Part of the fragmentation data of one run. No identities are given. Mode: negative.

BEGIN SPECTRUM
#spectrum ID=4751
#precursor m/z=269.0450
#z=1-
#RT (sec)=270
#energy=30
79.957[1]
269.045[100]
END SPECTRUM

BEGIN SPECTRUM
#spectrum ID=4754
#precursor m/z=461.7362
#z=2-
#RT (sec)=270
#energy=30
296.616[100]
297.118[27]
297.617[3]
337.038[14]
423.274[8]
424.277[2]
END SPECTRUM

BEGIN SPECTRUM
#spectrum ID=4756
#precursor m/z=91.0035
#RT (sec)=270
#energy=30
44.998[100]
END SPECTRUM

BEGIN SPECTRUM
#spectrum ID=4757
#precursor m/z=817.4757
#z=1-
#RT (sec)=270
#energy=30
487.236[100]
488.239[5]
END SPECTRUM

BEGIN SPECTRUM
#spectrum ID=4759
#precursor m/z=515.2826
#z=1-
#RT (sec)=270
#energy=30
441.300[5]
485.290[2]
515.288[100]
END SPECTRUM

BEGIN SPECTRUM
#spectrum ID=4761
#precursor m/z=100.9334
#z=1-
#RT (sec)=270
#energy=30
59.014[1]
73.029[2]
100.933[100]
END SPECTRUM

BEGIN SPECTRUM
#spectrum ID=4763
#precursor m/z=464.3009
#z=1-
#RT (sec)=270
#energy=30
74.025[4]
420.313[1]
464.300[100]
END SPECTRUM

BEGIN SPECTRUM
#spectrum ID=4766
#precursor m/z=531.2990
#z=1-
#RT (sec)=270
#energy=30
59.034[4]
96.960[1]
297.118[1]
298.116[1]
485.294[1]
531.297[100]
END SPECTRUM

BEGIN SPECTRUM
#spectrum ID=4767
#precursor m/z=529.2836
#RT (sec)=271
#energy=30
96.960[1]
200.858[2]
297.118[6]
529.283[100]
END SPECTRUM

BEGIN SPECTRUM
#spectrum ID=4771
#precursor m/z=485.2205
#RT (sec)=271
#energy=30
53.911[1]
53.914[4]
53.922[1]
61.988[1]
96.960[2]
485.219[100]
END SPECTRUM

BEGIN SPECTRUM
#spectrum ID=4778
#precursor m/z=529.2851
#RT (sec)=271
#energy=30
96.960[1]
200.858[1]
296.109[1]
297.118[11]
529.283[100]
END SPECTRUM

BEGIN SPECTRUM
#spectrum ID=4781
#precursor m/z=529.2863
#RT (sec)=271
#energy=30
96.960[1]
200.858[1]
296.111[1]
297.118[10]
529.283[100]
END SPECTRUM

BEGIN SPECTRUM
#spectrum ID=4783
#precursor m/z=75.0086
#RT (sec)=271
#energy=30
47.014[1]
72.993[1]
75.009[100]
END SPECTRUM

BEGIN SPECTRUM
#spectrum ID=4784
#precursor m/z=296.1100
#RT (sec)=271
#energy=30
96.960[100]
101.994[2]
207.826[3]
296.111[51]
END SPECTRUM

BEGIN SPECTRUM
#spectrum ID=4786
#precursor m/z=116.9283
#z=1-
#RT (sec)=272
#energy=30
73.029[1]
99.926[2]
116.928[100]
END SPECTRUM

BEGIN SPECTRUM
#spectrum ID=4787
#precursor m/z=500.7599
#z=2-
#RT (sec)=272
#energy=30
296.110[2]
296.616[100]
297.118[24]
END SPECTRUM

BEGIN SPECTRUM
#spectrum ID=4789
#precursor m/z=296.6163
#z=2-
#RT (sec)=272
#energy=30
96.960[30]
296.616[55]
298.117[100]
496.273[9]
497.276[28]
498.274[7]
END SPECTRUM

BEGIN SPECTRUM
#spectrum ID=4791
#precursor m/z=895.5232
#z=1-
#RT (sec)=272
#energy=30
487.234[100]
488.238[4]
END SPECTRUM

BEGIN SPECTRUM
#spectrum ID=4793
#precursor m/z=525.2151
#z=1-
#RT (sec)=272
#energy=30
78.959[13]
116.928[90]
152.996[100]
153.999[4]
171.006[4]
437.267[31]
438.270[19]
END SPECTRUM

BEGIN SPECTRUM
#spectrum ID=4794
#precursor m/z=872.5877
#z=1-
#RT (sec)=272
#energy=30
463.305[3]
464.301[100]
465.305[12]
END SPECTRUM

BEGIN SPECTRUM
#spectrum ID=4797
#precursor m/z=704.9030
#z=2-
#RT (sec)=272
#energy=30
295.609[4]
296.111[2]
296.616[100]
297.118[22]
297.616[2]
END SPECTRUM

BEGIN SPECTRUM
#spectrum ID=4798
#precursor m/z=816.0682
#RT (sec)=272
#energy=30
407.279[100]
408.282[18]
END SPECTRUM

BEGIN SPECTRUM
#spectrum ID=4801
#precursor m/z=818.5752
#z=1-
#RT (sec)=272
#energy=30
407.279[55]
408.282[100]
409.285[80]
410.288[22]
END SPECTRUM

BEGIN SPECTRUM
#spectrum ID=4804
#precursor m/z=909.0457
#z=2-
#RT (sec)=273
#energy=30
295.608[5]
296.111[3]
296.616[100]
297.118[20]
297.616[3]
499.298[2]
500.301[2]
501.321[26]
END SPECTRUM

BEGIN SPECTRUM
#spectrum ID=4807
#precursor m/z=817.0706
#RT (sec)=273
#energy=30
407.279[95]
408.282[100]
409.285[12]
END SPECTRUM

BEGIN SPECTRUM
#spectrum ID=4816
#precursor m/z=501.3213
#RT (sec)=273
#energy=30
296.109[1]
296.704[1]
297.118[45]
298.118[1]
501.321[100]
END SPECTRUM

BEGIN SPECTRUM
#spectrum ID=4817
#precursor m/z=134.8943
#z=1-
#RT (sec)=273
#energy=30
117.919[1]
134.894[100]
END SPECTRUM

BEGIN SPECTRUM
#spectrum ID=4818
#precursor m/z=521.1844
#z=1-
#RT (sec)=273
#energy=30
96.960[3]
116.928[100]
316.127[2]
317.131[5]
521.180[2]
END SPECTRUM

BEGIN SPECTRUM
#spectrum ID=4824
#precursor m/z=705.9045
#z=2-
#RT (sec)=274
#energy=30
296.616[100]
297.118[61]
297.616[28]
298.118[6]
END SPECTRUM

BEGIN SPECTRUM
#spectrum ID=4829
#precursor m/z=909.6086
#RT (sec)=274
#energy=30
297.118[7]
501.320[100]
502.324[8]
END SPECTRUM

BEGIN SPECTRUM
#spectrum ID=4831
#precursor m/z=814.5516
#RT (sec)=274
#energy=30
403.248[3]
404.252[5]
405.262[20]
406.267[10]
407.278[100]
408.282[3]
END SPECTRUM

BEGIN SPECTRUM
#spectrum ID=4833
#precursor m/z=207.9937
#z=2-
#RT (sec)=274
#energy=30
79.957[100]
80.965[5]
121.029[12]
168.015[88]
168.517[14]
199.007[5]
200.986[16]
207.994[52]
215.002[5]
256.073[10]
335.021[4]
336.030[50]
337.034[9]
END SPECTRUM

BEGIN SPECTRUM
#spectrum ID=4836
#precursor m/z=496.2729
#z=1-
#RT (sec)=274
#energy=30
496.081[1]
496.120[1]
496.272[100]
496.424[1]
496.463[1]
END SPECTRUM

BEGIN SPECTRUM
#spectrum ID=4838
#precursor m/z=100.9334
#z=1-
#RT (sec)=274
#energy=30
73.029[1]
100.933[100]
END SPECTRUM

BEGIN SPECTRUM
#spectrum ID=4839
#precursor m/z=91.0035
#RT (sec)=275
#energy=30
44.998[100]
END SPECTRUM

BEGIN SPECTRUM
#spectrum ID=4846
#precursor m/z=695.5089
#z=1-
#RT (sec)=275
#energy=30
287.222[100]
288.226[4]
END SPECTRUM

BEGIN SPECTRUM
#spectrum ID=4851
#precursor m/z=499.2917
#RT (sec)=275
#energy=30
96.960[2]
296.111[1]
297.118[1]
492.242[2]
493.245[1]
499.291[100]
END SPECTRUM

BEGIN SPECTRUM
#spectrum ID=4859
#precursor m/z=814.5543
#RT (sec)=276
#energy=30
405.264[4]
406.268[2]
407.278[100]
425.290[5]
END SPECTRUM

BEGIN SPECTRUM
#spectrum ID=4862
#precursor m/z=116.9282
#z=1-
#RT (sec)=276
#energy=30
73.029[1]
99.926[1]
116.928[100]
END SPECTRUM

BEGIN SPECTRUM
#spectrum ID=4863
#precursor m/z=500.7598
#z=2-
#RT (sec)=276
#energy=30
295.608[3]
296.110[2]
296.616[100]
297.118[24]
END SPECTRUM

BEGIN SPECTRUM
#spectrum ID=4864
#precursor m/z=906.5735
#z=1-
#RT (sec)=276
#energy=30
496.270[3]
497.274[6]
498.288[100]
499.291[6]
END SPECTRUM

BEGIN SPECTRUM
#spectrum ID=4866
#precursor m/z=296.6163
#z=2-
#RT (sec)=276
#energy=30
96.960[3]
296.616[100]
496.273[3]
497.277[1]
END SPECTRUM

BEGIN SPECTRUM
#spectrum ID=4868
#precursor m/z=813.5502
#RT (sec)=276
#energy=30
403.248[6]
404.251[7]
405.263[100]
406.267[6]
407.279[51]
408.283[3]
425.290[4]
END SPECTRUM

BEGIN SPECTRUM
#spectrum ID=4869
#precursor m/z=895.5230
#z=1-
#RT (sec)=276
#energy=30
487.236[100]
487.309[22]
488.237[6]
END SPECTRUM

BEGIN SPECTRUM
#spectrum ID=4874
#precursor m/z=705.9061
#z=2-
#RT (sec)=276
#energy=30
296.616[100]
297.118[64]
297.616[28]
298.117[5]
END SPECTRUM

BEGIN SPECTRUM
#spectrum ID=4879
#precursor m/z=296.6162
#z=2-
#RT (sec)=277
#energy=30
96.960[33]
296.616[78]
298.117[100]
496.274[11]
497.275[26]
498.276[9]
END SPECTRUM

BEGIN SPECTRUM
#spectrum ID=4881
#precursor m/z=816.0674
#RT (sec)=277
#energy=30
407.279[100]
408.282[19]
425.290[4]
END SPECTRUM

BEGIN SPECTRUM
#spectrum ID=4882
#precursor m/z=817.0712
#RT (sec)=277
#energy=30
407.279[96]
408.282[100]
409.285[12]
425.290[4]
426.293[5]
END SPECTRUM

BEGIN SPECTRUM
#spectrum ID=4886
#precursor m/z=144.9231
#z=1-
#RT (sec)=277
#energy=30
100.933[100]
101.933[2]
END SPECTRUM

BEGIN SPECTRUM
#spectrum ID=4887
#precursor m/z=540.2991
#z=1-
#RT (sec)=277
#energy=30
60.034[4]
540.298[100]
END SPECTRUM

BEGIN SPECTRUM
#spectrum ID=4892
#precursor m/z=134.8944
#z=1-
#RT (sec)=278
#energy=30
134.867[3]
134.894[100]
134.921[1]
END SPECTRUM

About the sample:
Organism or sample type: Mus musculus
Mass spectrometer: Thermo Orbitrap Exploris 120
This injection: extract: 80% methanol-water; material: ileal contents; treatment: sodium fluoride (gavage); time: 8 weeks; dose: 24 mg/kg; strain: C57BL/6J
Data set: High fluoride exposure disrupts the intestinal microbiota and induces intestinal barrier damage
